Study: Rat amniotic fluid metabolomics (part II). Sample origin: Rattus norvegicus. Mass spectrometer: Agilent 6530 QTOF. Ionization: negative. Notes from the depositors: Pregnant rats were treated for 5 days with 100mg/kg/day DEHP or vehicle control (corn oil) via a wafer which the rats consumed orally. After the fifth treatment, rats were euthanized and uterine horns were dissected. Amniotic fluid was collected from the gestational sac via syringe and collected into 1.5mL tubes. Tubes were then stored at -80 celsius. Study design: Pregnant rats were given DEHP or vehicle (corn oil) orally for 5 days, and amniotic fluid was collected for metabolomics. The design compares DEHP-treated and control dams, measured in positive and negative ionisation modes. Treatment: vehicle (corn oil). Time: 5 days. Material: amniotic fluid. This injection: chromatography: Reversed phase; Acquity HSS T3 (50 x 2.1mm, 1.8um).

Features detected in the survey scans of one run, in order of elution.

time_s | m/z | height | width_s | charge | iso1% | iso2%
47 | 103.003 | 9.5e2 | 4 | - | - | -
48 | 285.082 | 1.9e3 | 3 | - | - | -
48 | 253.092 | 1.9e3 | 3 | - | - | -
48 | 384.950 | 1.8e3 | 5 | - | - | -
48 | 288.913 | 1.7e3 | 2 | - | - | -
48 | 374.914 | 1.7e3 | 3 | - | - | -
48 | 376.915 | 1.4e3 | 3 | - | - | -
48 | 134.865 | 1.1e3 | 4 | - | - | -
48 | 143.030 | 1.1e3 | 3 | - | - | -
48 | 246.003 | 1.0e3 | 3 | - | - | -
48 | 303.031 | 3.1e3 | 4 | - | - | -
48 | 326.986 | 3.0e3 | 3 | - | - | -
48 | 328.107 | 3.0e3 | 4 | - | - | -
48 | 247.043 | 2.1e3 | 3 | - | - | -
48 | 278.030 | 2.1e3 | 2 | - | - | -
48 | 381.034 | 2.1e3 | 4 | - | - | -
48 | 214.969 | 2.1e3 | 4 | - | - | -
48 | 438.998 | 1.6e3 | 3 | - | - | -
48 | 231.048 | 1.6e3 | 4 | - | - | -
48 | 364.993 | 1.4e3 | 2 | - | - | -
48 | 230.958 | 1.2e3 | 3 | - | - | -
48 | 134.044 | 1.0e3 | 7 | - | - | -
49 | 203.037 | 3.3e3 | 4 | - | - | -
49 | 425.064 | 2.0e3 | 4 | - | - | -
49 | 221.011 | 2.0e3 | 7 | - | - | -
49 | 170.025 | 8.6e2 | 4 | - | - | -
49 | 252.982 | 2.3e3 | 10 | - | - | -
49 | 357.969 | 1.6e3 | 6 | - | - | -
49 | 263.009 | 1.5e3 | 4 | - | - | -
49 | 673.232 | 1.1e3 | 8 | - | - | -
49 | 467.977 | 1.1e3 | 7 | - | - | -
50 | 309.100 | 3.4e3 | 6 | - | - | -
50 | 126.015 | 2.5e3 | 4 | - | - | -
50 | 410.020 | 2.3e3 | 4 | - | - | -
50 | 420.051 | 1.7e3 | 3 | - | - | -
50 | 464.069 | 1.4e3 | 5 | - | - | -
50 | 306.942 | 1.4e3 | 4 | - | - | -
50 | 253.983 | 1.1e3 | 6 | - | - | -
50 | 509.003 | 9.2e2 | 3 | - | - | -
50 | 300.006 | 3.4e3 | 4 | 1 | 29 | -
50 | 197.808 | 3.1e3 | 3 | - | - | -
50 | 449.028 | 3.0e3 | 3 | 1 | 29 | 45
50 | 359.995 | 2.1e3 | 5 | - | - | -
50 | 219.067 | 1.6e3 | 3 | - | - | -
50 | 364.024 | 1.5e3 | 5 | - | - | -
50 | 310.108 | 1.4e3 | 6 | - | - | -
50 | 421.988 | 1.3e3 | 3 | - | - | -
50 | 115.014 | 1.2e3 | 5 | - | - | -
50 | 392.065 | 1.1e3 | 4 | - | - | -
50 | 317.040 | 1.0e3 | 3 | - | - | -
50 | 292.093 | 9.4e2 | 4 | - | - | -
50 | 512.894 | 8.8e2 | 4 | - | - | -
51 | 546.003 | 3.0e3 | 3 | - | - | -
51 | 347.048 | 2.5e3 | 3 | - | - | -
51 | 490.041 | 2.3e3 | 3 | 1 | 29 | -
51 | 639.067 | 2.2e3 | 2 | - | - | -
51 | 548.001 | 2.0e3 | 3 | - | - | -
51 | 295.048 | 1.9e3 | 3 | - | - | -
51 | 341.038 | 1.9e3 | 5 | - | - | -
51 | 297.068 | 1.7e3 | 3 | - | - | -
51 | 452.937 | 1.7e3 | 3 | - | - | -
51 | 129.141 | 1.5e3 | 4 | - | - | -
51 | 478.953 | 1.5e3 | 3 | - | - | -
51 | 456.962 | 1.4e3 | 4 | - | - | -
51 | 424.065 | 1.4e3 | 2 | - | - | -
51 | 697.024 | 1.3e3 | 3 | - | - | -
51 | 542.087 | 1.3e3 | 3 | - | - | -
51 | 503.083 | 1.2e3 | 4 | - | - | -
51 | 603.964 | 1.2e3 | 2 | - | - | -
51 | 572.023 | 1.1e3 | 3 | - | - | -
51 | 482.020 | 9.2e2 | 2 | - | - | -
51 | 566.002 | 8.4e2 | 3 | - | - | -
51 | 245.950 | 3.3e3 | 5 | - | - | -
51 | 305.941 | 2.8e3 | 6 | - | - | -
51 | 346.050 | 2.8e3 | 5 | - | - | -
51 | 111.016 | 2.5e3 | 9 | - | - | -
51 | 301.913 | 1.9e3 | 6 | - | - | -
51 | 454.935 | 1.8e3 | 4 | - | - | -
51 | 69.034 | 1.7e3 | 3 | - | - | -
51 | 482.114 | 1.4e3 | 5 | - | - | -
51 | 249.980 | 1.4e3 | 3 | - | - | -
51 | 572.179 | 1.0e3 | 5 | - | - | -
51 | 400.008 | 9.6e2 | 4 | - | - | -
51 | 368.114 | 9.2e2 | 4 | - | - | -
52 | 286.058 | 3.4e3 | 5 | - | - | -
52 | 245.953 | 3.4e3 | 6 | - | - | -
52 | 68.996 | 2.7e3 | 7 | - | - | -
52 | 296.041 | 2.3e3 | 3 | - | - | -
52 | 349.123 | 1.9e3 | 5 | - | - | -
52 | 291.992 | 1.7e3 | 6 | - | - | -
52 | 330.998 | 1.2e3 | 7 | - | - | -
52 | 540.070 | 1.1e3 | 4 | - | - | -
52 | 246.057 | 1.0e3 | 3 | - | - | -
52 | 190.019 | 3.0e3 | 4 | - | - | -
52 | 389.050 | 2.8e3 | 7 | - | - | -
52 | 303.911 | 2.2e3 | 5 | - | - | -
52 | 331.094 | 2.2e3 | 6 | - | - | -
52 | 88.041 | 1.1e3 | 4 | - | - | -
52 | 572.186 | 9.7e2 | 5 | - | - | -
52 | 385.886 | 9.5e2 | 5 | - | - | -
52 | 361.871 | 8.8e2 | 6 | - | - | -
53 | 112.040 | 3.5e3 | 8 | - | - | -
53 | 204.945 | 2.5e3 | 6 | - | - | -
53 | 132.868 | 1.3e3 | 12 | - | - | -
53 | 221.068 | 1.3e3 | 5 | - | - | -
53 | 277.070 | 1.2e3 | 9 | - | - | -
53 | 443.102 | 9.7e2 | 4 | - | - | -
53 | 229.048 | 3.0e3 | 4 | - | - | -
53 | 199.030 | 2.2e3 | 6 | - | - | -
53 | 209.060 | 1.9e3 | 3 | - | - | -
53 | 207.050 | 1.5e3 | 4 | - | - | -
53 | 318.025 | 1.4e3 | 3 | - | - | -
53 | 318.959 | 1.2e3 | 3 | - | - | -
53 | 150.887 | 8.5e2 | 6 | - | - | -
53 | 262.903 | 8.5e2 | 4 | - | - | -
54 | 202.972 | 2.2e3 | 4 | - | - | -
54 | 479.117 | 1.3e3 | 3 | - | - | -
54 | 266.929 | 1.2e3 | 5 | - | - | -
54 | 244.061 | 1.1e3 | 4 | - | - | -
54 | 213.006 | 9.3e2 | 4 | - | - | -
54 | 340.909 | 8.5e2 | 4 | - | - | -
54 | 356.102 | 8.5e2 | 3 | - | - | -
54 | 332.953 | 8.4e2 | 3 | - | - | -
54 | 116.034 | 2.6e3 | 8 | - | - | -
54 | 320.062 | 1.8e3 | 6 | - | - | -
54 | 374.119 | 1.6e3 | 5 | - | - | -
54 | 266.933 | 1.5e3 | 6 | - | - | -
54 | 302.042 | 1.5e3 | 3 | - | - | -
54 | 283.050 | 1.2e3 | 3 | - | - | -
54 | 164.948 | 1.1e3 | 4 | - | - | -
54 | 218.982 | 8.3e2 | 4 | - | - | -
55 | 216.041 | 3.6e3 | 5 | - | - | -
55 | 163.060 | 2.9e3 | 5 | - | - | -
55 | 295.984 | 2.1e3 | 5 | - | - | -
55 | 306.012 | 1.2e3 | 3 | - | - | -
55 | 408.001 | 8.2e2 | 5 | - | - | -
55 | 96.961 | 2.5e3 | 8 | - | - | -
55 | 159.029 | 2.0e3 | 3 | - | - | -
55 | 262.056 | 1.6e3 | 3 | - | - | -
55 | 177.039 | 1.2e3 | 3 | - | - | -
55 | 357.975 | 1.1e3 | 3 | - | - | -
55 | 424.136 | 1.1e3 | 4 | - | - | -
56 | 232.979 | 1.3e3 | 3 | - | - | -
56 | 243.964 | 2.9e3 | 3 | - | - | -
56 | 371.010 | 1.7e3 | 5 | - | - | -
56 | 285.072 | 1.6e3 | 2 | - | - | -
56 | 181.066 | 1.5e3 | 5 | - | - | -
56 | 280.049 | 1.5e3 | 3 | - | - | -
58 | 154.972 | 2.8e3 | 2 | - | - | -
58 | 215.998 | 2.6e3 | 3 | - | - | -
58 | 335.005 | 1.5e3 | 3 | - | - | -
58 | 305.897 | 1.4e3 | 2 | - | - | -
58 | 419.012 | 1.3e3 | 2 | - | - | -
58 | 132.828 | 1.3e3 | 3 | - | - | -
58 | 380.995 | 3.1e3 | 3 | - | - | -
58 | 416.019 | 3.0e3 | 3 | - | - | -
58 | 96.924 | 2.5e3 | 4 | - | - | -
58 | 69.002 | 1.7e3 | 3 | - | - | -
58 | 342.004 | 1.4e3 | 3 | - | - | -
58 | 220.038 | 1.3e3 | 2 | - | - | -
58 | 214.929 | 1.3e3 | 3 | - | - | -
58 | 355.903 | 1.3e3 | 3 | - | - | -
58 | 94.888 | 1.1e3 | 3 | - | - | -
58 | 207.009 | 1.1e3 | 3 | - | - | -
58 | 357.939 | 1.0e3 | 3 | - | - | -
59 | 370.977 | 2.4e3 | 3 | - | - | -
59 | 164.999 | 2.0e3 | 3 | - | - | -
59 | 316.914 | 1.1e3 | 3 | - | - | -
59 | 358.992 | 1.0e3 | 4 | - | - | -
59 | 288.945 | 3.6e3 | 2 | - | - | -
59 | 354.893 | 1.7e3 | 2 | - | - | -
59 | 619.012 | 1.5e3 | 3 | - | - | -
59 | 420.960 | 1.3e3 | 2 | - | - | -
59 | 162.797 | 1.2e3 | 3 | - | - | -
60 | 201.163 | 9.5e2 | 2 | - | - | -
61 | 272.957 | 2.1e3 | 2 | - | - | -
61 | 92.928 | 1.8e3 | 13 | - | - | -
61 | 214.969 | 1.3e3 | 7 | - | - | -
61 | 246.062 | 1.2e3 | 4 | - | - | -
61 | 87.009 | 1.1e3 | 5 | - | - | -
61 | 147.986 | 8.3e2 | 5 | - | - | -
61 | 166.013 | 3.3e3 | 9 | - | - | -
61 | 209.062 | 1.9e3 | 18 | - | - | -
61 | 116.071 | 1.8e3 | 16 | - | - | -
61 | 142.050 | 1.0e3 | 5 | - | - | -
61 | 164.057 | 8.8e2 | 3 | - | - | -
61 | 122.024 | 8.8e2 | 4 | - | - | -
62 | 331.027 | 3.3e3 | 3 | - | - | -
62 | 165.039 | 1.6e3 | 13 | - | - | -
62 | 131.042 | 1.2e3 | 3 | - | - | -
62 | 176.975 | 3.3e3 | 3 | - | - | -
62 | 258.950 | 2.4e3 | 4 | - | - | -
62 | 196.960 | 2.2e3 | 4 | - | - | -
62 | 232.937 | 1.8e3 | 4 | - | - | -
62 | 99.008 | 1.2e3 | 5 | - | - | -
62 | 234.933 | 1.2e3 | 3 | - | - | -
63 | 342.053 | 2.3e3 | 4 | - | - | -
63 | 279.858 | 1.5e3 | 4 | - | - | -
63 | 99.010 | 1.4e3 | 3 | - | - | -
63 | 206.986 | 1.1e3 | 3 | - | - | -
63 | 101.024 | 2.5e3 | 28 | - | - | -
63 | 277.862 | 1.4e3 | 4 | - | - | -
63 | 85.030 | 1.3e3 | 4 | - | - | -
63 | 276.954 | 8.4e2 | 12 | - | - | -
64 | 268.044 | 2.2e3 | 5 | - | - | -
64 | 424.134 | 1.5e3 | 5 | - | - | -
64 | 325.999 | 8.6e2 | 3 | - | - | -
64 | 293.080 | 8.7e2 | 4 | - | - | -
65 | 199.805 | 2.7e3 | 6 | - | - | -
65 | 118.942 | 1.0e3 | 7 | - | - | -
66 | 258.076 | 1.6e3 | 5 | - | - | -
66 | 389.049 | 2.1e3 | 6 | 1 | 23 | -
66 | 342.043 | 1.6e3 | 4 | - | - | -
66 | 245.950 | 1.3e3 | 5 | - | - | -
66 | 359.983 | 1.2e3 | 4 | - | - | -
66 | 205.840 | 9.5e2 | 12 | - | - | -
66 | 286.056 | 9.0e2 | 3 | - | - | -
67 | 337.018 | 3.3e3 | 4 | - | - | -
67 | 305.941 | 2.9e3 | 8 | - | - | -
67 | 213.889 | 2.4e3 | 10 | - | - | -
67 | 292.873 | 2.1e3 | 4 | - | - | -
67 | 243.952 | 2.0e3 | 5 | - | - | -
67 | 255.821 | 1.9e3 | 9 | - | - | -
67 | 430.083 | 1.6e3 | 3 | - | - | -
67 | 327.925 | 1.5e3 | 5 | - | - | -
67 | 315.968 | 1.4e3 | 6 | - | - | -
67 | 391.057 | 1.4e3 | 4 | - | - | -
67 | 341.031 | 1.2e3 | 5 | - | - | -
67 | 253.984 | 1.2e3 | 5 | - | - | -
67 | 270.959 | 1.2e3 | 9 | - | - | -
67 | 150.014 | 1.0e3 | 4 | - | - | -
67 | 488.044 | 9.8e2 | 3 | - | - | -
67 | 396.974 | 9.5e2 | 5 | - | - | -
67 | 331.003 | 8.6e2 | 3 | - | - | -
67 | 309.956 | 8.3e2 | 3 | - | - | -
67 | 399.007 | 2.7e3 | 4 | - | - | -
67 | 257.818 | 2.0e3 | 9 | - | - | -
67 | 367.937 | 1.7e3 | 3 | - | - | -
67 | 264.011 | 1.6e3 | 5 | - | - | -
67 | 451.035 | 1.5e3 | 6 | 1 | 32 | -
67 | 399.075 | 1.5e3 | 5 | - | - | -
67 | 394.974 | 1.4e3 | 5 | - | - | -
67 | 347.047 | 1.3e3 | 4 | - | - | -
67 | 339.015 | 1.2e3 | 3 | - | - | -
67 | 249.984 | 1.1e3 | 6 | - | - | -
67 | 482.116 | 9.8e2 | 4 | - | - | -
67 | 473.017 | 9.5e2 | 5 | - | - | -
67 | 269.965 | 9.1e2 | 5 | - | - | -
68 | 218.058 | 1.5e3 | 4 | - | - | -
68 | 257.993 | 1.1e3 | 4 | - | - | -
68 | 302.016 | 9.0e2 | 5 | - | - | -
68 | 249.053 | 8.6e2 | 3 | - | - | -
68 | 367.990 | 8.2e2 | 8 | - | - | -
69 | 307.940 | 1.4e3 | 12 | - | - | -
69 | 159.029 | 1.3e3 | 12 | - | - | -
69 | 259.003 | 1.1e3 | 7 | - | - | -
70 | 297.984 | 1.3e3 | 5 | - | - | -
71 | 250.000 | 1.4e3 | 3 | - | - | -
71 | 238.888 | 1.3e3 | 4 | - | - | -
71 | 145.930 | 8.8e2 | 24 | - | - | -
71 | 131.050 | 2.1e3 | 7 | - | - | -
71 | 88.040 | 1.6e3 | 5 | - | - | -
71 | 198.038 | 1.5e3 | 4 | - | - | -
71 | 176.900 | 1.2e3 | 13 | - | - | -
71 | 197.022 | 9.5e2 | 5 | - | - | -
72 | 166.025 | 9.9e2 | 5 | - | - | -
72 | 270.963 | 9.3e2 | 5 | - | - | -
72 | 161.046 | 2.3e3 | 16 | - | - | -
72 | 321.995 | 1.2e3 | 4 | - | - | -
72 | 359.974 | 1.1e3 | 8 | - | - | -
73 | 404.124 | 8.4e2 | 3 | - | - | -
73 | 412.021 | 8.8e2 | 9 | - | - | -
74 | 174.959 | 3.4e3 | 9 | - | - | -
74 | 379.958 | 2.0e3 | 10 | - | - | -
74 | 145.060 | 2.0e3 | 11 | - | - | -
74 | 242.062 | 1.6e3 | 8 | - | - | -
74 | 360.067 | 1.2e3 | 8 | - | - | -
74 | 180.972 | 1.2e3 | 29 | - | - | -
74 | 361.987 | 1.1e3 | 6 | - | - | -
74 | 308.006 | 1.0e3 | 8 | - | - | -
75 | 306.011 | 2.8e3 | 11 | - | - | -
75 | 218.039 | 2.4e3 | 7 | - | - | -
75 | 310.025 | 2.1e3 | 8 | - | - | -
75 | 295.984 | 1.9e3 | 11 | - | - | -
75 | 165.034 | 1.7e3 | 4 | - | - | -
75 | 276.059 | 1.6e3 | 4 | - | - | -
75 | 321.998 | 1.6e3 | 7 | - | - | -
75 | 350.038 | 1.5e3 | 10 | - | - | -
75 | 367.996 | 1.3e3 | 8 | - | - | -
75 | 445.090 | 9.1e2 | 6 | - | - | -
75 | 354.050 | 8.9e2 | 4 | - | - | -
75 | 338.081 | 8.6e2 | 6 | - | - | -
75 | 373.997 | 8.5e2 | 11 | - | - | -
75 | 441.081 | 3.6e3 | 5 | 1 | 24 | 36
75 | 503.069 | 2.3e3 | 5 | - | - | -
75 | 360.127 | 2.2e3 | 8 | - | - | -
75 | 199.070 | 1.6e3 | 12 | - | - | -
75 | 307.937 | 1.5e3 | 6 | - | - | -
75 | 525.053 | 1.4e3 | 5 | 1 | 36 | -
75 | 586.177 | 1.3e3 | 4 | - | - | -
75 | 373.945 | 9.1e2 | 7 | - | - | -
75 | 504.061 | 8.9e2 | 5 | - | - | -
76 | 316.041 | 3.2e3 | 9 | 1 | 19 | -
76 | 357.974 | 2.6e3 | 9 | - | - | -
76 | 185.007 | 1.9e3 | 5 | - | - | -
76 | 405.105 | 1.6e3 | 7 | - | - | -
76 | 419.969 | 1.5e3 | 8 | - | - | -
76 | 519.040 | 1.3e3 | 4 | - | - | -
76 | 297.980 | 1.3e3 | 7 | - | - | -
76 | 378.017 | 1.0e3 | 8 | - | - | -
76 | 435.060 | 8.2e2 | 6 | - | - | -
76 | 320.074 | 2.0e3 | 3 | - | - | -
77 | 73.030 | 3.0e3 | 4 | - | - | -
77 | 342.057 | 1.6e3 | 3 | - | - | -
77 | 258.948 | 1.2e3 | 4 | - | - | -
77 | 306.089 | 9.9e2 | 3 | - | - | -
77 | 280.938 | 9.0e2 | 4 | - | - | -
77 | 236.968 | 3.3e3 | 4 | - | - | -
77 | 176.973 | 1.5e3 | 4 | - | - | -
77 | 238.888 | 1.2e3 | 5 | - | - | -
78 | 341.029 | 1.1e3 | 3 | - | - | -
78 | 242.945 | 9.8e2 | 13 | - | - | -
79 | 289.066 | 2.5e3 | 7 | - | - | -
79 | 201.041 | 1.6e3 | 3 | - | - | -
79 | 333.093 | 2.9e3 | 4 | - | - | -
80 | 283.261 | 9.3e2 | 11 | - | - | -
80 | 190.050 | 3.3e3 | 5 | - | - | -
81 | 216.908 | 3.1e3 | 31 | - | - | -
81 | 320.060 | 1.3e3 | 5 | - | - | -
81 | 205.027 | 1.1e3 | 5 | - | - | -
81 | 265.038 | 1.3e3 | 4 | - | - | -
81 | 302.051 | 9.9e2 | 7 | - | - | -
82 | 186.929 | 1.7e3 | 15 | - | - | -
82 | 232.926 | 8.8e2 | 7 | - | - | -
82 | 242.099 | 1.4e3 | 2 | - | - | -
82 | 328.029 | 9.2e2 | 7 | - | - | -
82 | 310.145 | 9.2e2 | 3 | - | - | -
83 | 270.949 | 9.3e2 | 6 | - | - | -
83 | 239.018 | 1.9e3 | 14 | - | - | -
83 | 164.835 | 1.8e3 | 19 | - | - | -
83 | 199.031 | 1.3e3 | 9 | - | - | -
83 | 144.030 | 1.3e3 | 5 | - | - | -
83 | 280.944 | 8.3e2 | 3 | - | - | -
84 | 283.104 | 1.6e3 | 6 | - | - | -
84 | 238.891 | 1.5e3 | 7 | - | - | -
84 | 228.986 | 1.4e3 | 6 | - | - | -
84 | 297.056 | 1.3e3 | 4 | - | - | -
84 | 207.051 | 1.3e3 | 39 | - | - | -
84 | 277.022 | 1.1e3 | 9 | - | - | -
84 | 283.101 | 1.4e3 | 6 | - | - | -
84 | 284.960 | 1.0e3 | 5 | - | - | -
84 | 283.039 | 8.2e2 | 9 | - | - | -
85 | 201.049 | 2.4e3 | 3 | - | - | -
85 | 317.099 | 1.2e3 | 7 | - | - | -
85 | 248.968 | 1.1e3 | 3 | - | - | -
85 | 197.022 | 1.0e3 | 9 | - | - | -
85 | 247.039 | 9.2e2 | 3 | - | - | -
85 | 232.997 | 2.4e3 | 6 | - | - | -
85 | 269.086 | 2.1e3 | 19 | - | - | -
85 | 311.134 | 1.0e3 | 3 | - | - | -
86 | 129.020 | 1.9e3 | 5 | - | - | -
87 | 173.009 | 2.0e3 | 6 | - | - | -
87 | 186.927 | 1.5e3 | 11 | - | - | -
87 | 334.049 | 9.1e2 | 9 | - | - | -
87 | 228.981 | 8.3e2 | 4 | - | - | -
87 | 145.057 | 2.4e3 | 4 | - | - | -
87 | 201.053 | 2.0e3 | 3 | - | - | -
87 | 242.099 | 1.9e3 | 5 | - | - | -
87 | 216.041 | 1.7e3 | 7 | - | - | -
87 | 383.109 | 1.5e3 | 6 | - | - | -
87 | 209.064 | 1.4e3 | 43 | - | - | -
87 | 270.079 | 1.0e3 | 5 | - | - | -
88 | 351.077 | 3.3e3 | 10 | - | - | -
88 | 266.061 | 3.1e3 | 8 | - | - | -
88 | 265.989 | 2.8e3 | 11 | - | - | -
88 | 195.050 | 1.9e3 | 11 | - | - | -
88 | 156.914 | 1.8e3 | 29 | - | - | -
88 | 194.927 | 1.8e3 | 17 | - | - | -
88 | 256.029 | 1.6e3 | 4 | - | - | -
88 | 319.031 | 1.4e3 | 4 | - | - | -
88 | 290.082 | 1.1e3 | 8 | - | - | -
88 | 341.121 | 8.8e2 | 4 | - | - | -
88 | 252.019 | 8.4e2 | 6 | - | - | -
88 | 257.957 | 3.1e3 | 9 | - | - | -
88 | 361.106 | 2.3e3 | 10 | - | - | -
88 | 481.162 | 2.2e3 | 8 | - | - | -
88 | 238.049 | 2.1e3 | 16 | - | - | -
88 | 199.074 | 2.0e3 | 11 | - | - | -
88 | 445.186 | 2.0e3 | 4 | 1 | 48 | -
88 | 88.040 | 1.8e3 | 3 | - | - | -
88 | 227.069 | 1.6e3 | 12 | - | - | -
88 | 318.016 | 1.4e3 | 10 | - | - | -
88 | 404.117 | 1.2e3 | 5 | - | - | -
88 | 353.074 | 1.2e3 | 7 | - | - | -
88 | 375.173 | 8.8e2 | 6 | - | - | -
88 | 254.949 | 8.5e2 | 6 | - | - | -
88 | 402.100 | 8.2e2 | 6 | - | - | -
89 | 117.019 | 2.3e3 | 4 | - | - | -
89 | 351.149 | 2.1e3 | 10 | - | - | -
89 | 377.150 | 2.0e3 | 8 | - | - | -
